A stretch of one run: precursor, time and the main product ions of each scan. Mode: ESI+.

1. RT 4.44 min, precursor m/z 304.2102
85.0262 ... 21
159.0062 ... 9
193.8997 ... 8
201.0595 ... 11
206.9841 ... 9
226.0321 ... 8
238.1419 ... 9
245.0664 ... 9
254.9559 ... 15
292.8114 ... 9
292.9641 ... 9
295.7039 ... 10
302.1899 ... 17
304.2128 ... 100

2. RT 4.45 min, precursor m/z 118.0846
98.9770 ... 15
118.0858 ... 100

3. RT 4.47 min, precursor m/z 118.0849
98.9772 ... 7
115.0524 ... 11
118.0836 ... 100

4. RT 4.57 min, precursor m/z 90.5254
77.9969 ... 25
82.9947 ... 27
87.0026 ... 100
88.0238 ... 10

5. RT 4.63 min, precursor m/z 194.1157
89.0593 ... 18
124.0725 ... 8
134.9952 ... 10
135.0454 ... 26
136.0919 ... 13
145.0647 ... 8
149.0219 ... 26
153.9790 ... 10
164.9927 ... 11
170.0524 ... 9
171.0057 ... 8
175.0161 ... 15
181.0553 ... 10
194.1162 ... 100

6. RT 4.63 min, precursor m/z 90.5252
77.9983 ... 27
79.0144 ... 8
87.0029 ... 100
88.0073 ... 12

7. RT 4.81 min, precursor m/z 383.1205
110.0692 ... 9
155.0858 ... 10
261.0160 ... 9
269.0264 ... 8
291.0919 ... 8
311.1920 ... 8
320.1098 ... 12
357.2324 ... 8
366.1146 ... 9
367.2700 ... 10
372.2860 ... 10
378.1279 ... 9
381.2506 ... 12
383.1226 ... 100

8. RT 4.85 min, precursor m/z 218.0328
99.0416 ... 67
117.0736 ... 81
121.9860 ... 63
140.9926 ... 54
157.0132 ... 100
158.1204 ... 42
159.1168 ... 50
174.9888 ... 85
176.0307 ... 50
176.9556 ... 46
186.0275 ... 42
187.1015 ... 54
189.0228 ... 52
211.0068 ... 69

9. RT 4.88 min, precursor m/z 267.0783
88.0353 ... 12
113.9571 ... 14
132.0099 ... 22
174.0630 ... 13
187.0831 ... 12
188.0943 ... 16
205.0477 ... 11
206.1101 ... 11
216.0996 ... 15
222.9737 ... 13
243.1245 ... 13
248.1254 ... 14
257.0850 ... 13
267.0756 ... 100

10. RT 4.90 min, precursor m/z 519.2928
86.0965 ... 58
129.1034 ... 45
136.0735 ... 46
201.1215 ... 62
226.1229 ... 64
317.8486 ... 46
421.2161 ... 48
421.7081 ... 53
441.8045 ... 47
464.2598 ... 92
464.7669 ... 54
474.4675 ... 48
517.2910 ... 51
519.2899 ... 100

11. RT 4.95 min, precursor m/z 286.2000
85.0289 ... 79
86.0627 ... 61
123.0390 ... 58
143.1061 ... 48
156.0718 ... 52
157.0288 ... 48
158.0738 ... 64
171.0081 ... 42
205.0304 ... 40
211.1203 ... 45
227.1240 ... 100
275.0883 ... 47
284.0145 ... 48
284.2857 ... 39

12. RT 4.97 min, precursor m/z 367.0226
125.9331 ... 21
135.0044 ... 15
143.1144 ... 15
191.1829 ... 15
244.9936 ... 13
246.9245 ... 13
267.1171 ... 23
287.0623 ... 47
303.0633 ... 20
355.9997 ... 13
356.0645 ... 13
357.7102 ... 15
365.1375 ... 27
367.0193 ... 100

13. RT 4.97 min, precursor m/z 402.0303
224.0289 ... 11
239.0407 ... 10
278.9521 ... 10
281.0471 ... 13
299.0558 ... 33
317.0604 ... 10
337.6566 ... 9
343.8416 ... 12
351.0666 ... 12
361.0018 ... 17
362.0180 ... 11
379.0135 ... 100
380.0108 ... 27
397.0242 ... 11

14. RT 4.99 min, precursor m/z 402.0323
76.0423 ... 7
102.9585 ... 8
235.0399 ... 7
280.9808 ... 14
281.0490 ... 8
333.0644 ... 8
341.1893 ... 6
357.2296 ... 6
361.0019 ... 17
364.0247 ... 7
379.0154 ... 100
380.0247 ... 16
394.1783 ... 7
397.0212 ... 18

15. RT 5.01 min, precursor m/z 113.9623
96.0432 ... 10
113.9623 ... 100

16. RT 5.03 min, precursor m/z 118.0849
110.9729 ... 6
118.0855 ... 100

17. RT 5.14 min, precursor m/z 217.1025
99.0099 ... 12
126.0526 ... 16
131.0021 ... 11
133.9262 ... 14
151.9698 ... 16
155.0824 ... 9
157.0474 ... 15
159.0041 ... 9
161.0121 ... 13
163.0860 ... 14
183.0187 ... 9
185.0147 ... 13
204.9883 ... 13
217.1036 ... 100

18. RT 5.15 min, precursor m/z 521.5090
86.0976 ... 32
129.0988 ... 19
138.0008 ... 20
168.1014 ... 19
247.1119 ... 17
451.4983 ... 23
457.9159 ... 17
459.1687 ... 18
479.1926 ... 17
489.4778 ... 17
498.4935 ... 100
507.4929 ... 26
517.2767 ... 17
518.4042 ... 17

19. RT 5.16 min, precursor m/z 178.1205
82.9778 ... 10
98.9770 ... 17
119.0443 ... 25
121.0636 ... 8
126.9722 ... 16
135.1064 ... 10
143.0844 ... 11
149.0039 ... 14
151.0958 ... 8
156.0718 ... 7
159.0187 ... 17
161.0624 ... 7
178.1199 ... 100

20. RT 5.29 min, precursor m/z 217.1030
111.9793 ... 14
123.0793 ... 12
130.9999 ... 13
132.9578 ... 16
144.9927 ... 11
151.9419 ... 13
158.0073 ... 11
170.0932 ... 11
173.9870 ... 12
176.0330 ... 17
177.9545 ... 19
178.1063 ... 16
181.0244 ... 11
217.1067 ... 100

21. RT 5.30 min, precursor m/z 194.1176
111.0315 ... 7
128.9860 ... 8
135.0421 ... 7
136.0081 ... 9
152.0012 ... 7
154.0766 ... 10
156.9897 ... 8
166.0000 ... 13
171.0805 ... 7
171.9893 ... 9
173.9809 ... 7
179.0602 ... 9
181.0965 ... 10
194.1140 ... 100

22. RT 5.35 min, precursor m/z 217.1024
123.0211 ... 17
128.9652 ... 10
132.0963 ... 10
132.9611 ... 11
134.9995 ... 10
154.0744 ... 9
155.9740 ... 10
159.0049 ... 13
161.1295 ... 19
167.0877 ... 13
175.9756 ... 6
176.9756 ... 15
177.0076 ... 12
217.1042 ... 100

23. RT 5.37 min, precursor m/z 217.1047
111.9776 ... 11
128.9829 ... 11
131.0808 ... 13
134.9645 ... 10
139.0708 ... 14
142.9525 ... 25
145.1024 ... 10
170.1044 ... 11
173.0464 ... 14
173.9939 ... 14
174.9892 ... 17
176.9925 ... 18
193.0045 ... 11
217.1044 ... 100

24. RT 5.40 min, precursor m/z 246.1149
84.9582 ... 10
86.0044 ... 10
111.9911 ... 15
124.1091 ... 10
139.1031 ... 12
140.9909 ... 10
147.0062 ... 10
154.1210 ... 20
167.0057 ... 10
184.9827 ... 10
205.0083 ... 9
211.1287 ... 11
229.0870 ... 10
246.1172 ... 100

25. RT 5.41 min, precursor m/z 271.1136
118.9894 ... 11
139.1117 ... 13
159.9413 ... 9
162.1023 ... 8
210.9834 ... 10
226.1061 ... 7
228.9895 ... 8
236.1124 ... 9
250.0516 ... 9
252.1089 ... 12
261.1537 ... 12
262.1794 ... 8
269.2077 ... 8
271.1150 ... 100

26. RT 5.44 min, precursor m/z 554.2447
147.9994 ... 5
343.1277 ... 6
358.1552 ... 5
419.1704 ... 5
464.8935 ... 5
506.2748 ... 5
510.4909 ... 6
518.2231 ... 7
519.2243 ... 8
531.5093 ... 6
535.1782 ... 5
536.2349 ... 12
537.2358 ... 10
554.2469 ... 100

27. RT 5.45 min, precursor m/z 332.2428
85.0282 ... 23
86.0977 ... 7
131.0006 ... 7
144.0446 ... 11
145.0451 ... 5
153.1240 ... 8
161.0629 ... 5
183.1232 ... 5
194.0444 ... 5
248.0623 ... 8
252.9984 ... 6
273.1667 ... 5
299.1390 ... 5
332.2434 ... 100

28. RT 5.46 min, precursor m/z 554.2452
110.1052 ... 10
159.0158 ... 9
213.0893 ... 9
253.1455 ... 9
305.1485 ... 12
374.1862 ... 12
418.1813 ... 16
444.2418 ... 9
496.8308 ... 11
518.2235 ... 13
534.7960 ... 9
536.2231 ... 15
540.5033 ... 9
554.2490 ... 100

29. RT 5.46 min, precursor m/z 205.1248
134.0403 ... 12
144.9939 ... 21
145.0562 ... 17
152.9878 ... 10
160.0601 ... 12
161.0874 ... 10
163.1142 ... 6
178.0716 ... 13
183.0215 ... 11
183.9786 ... 12
187.1127 ... 12
188.1173 ... 8
191.0264 ... 6
205.1264 ... 100

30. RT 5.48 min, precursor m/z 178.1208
96.1145 ... 12
98.9762 ... 16
101.0971 ... 9
121.0480 ... 7
134.9949 ... 10
140.9820 ... 8
142.0360 ... 14
145.0152 ... 7
150.0916 ... 8
154.0023 ... 11
158.0374 ... 7
158.9923 ... 7
174.9437 ... 7
178.1205 ... 100

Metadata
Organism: Mus musculus
MS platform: maXis
Sample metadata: health: autism spectrum disorder model
Title: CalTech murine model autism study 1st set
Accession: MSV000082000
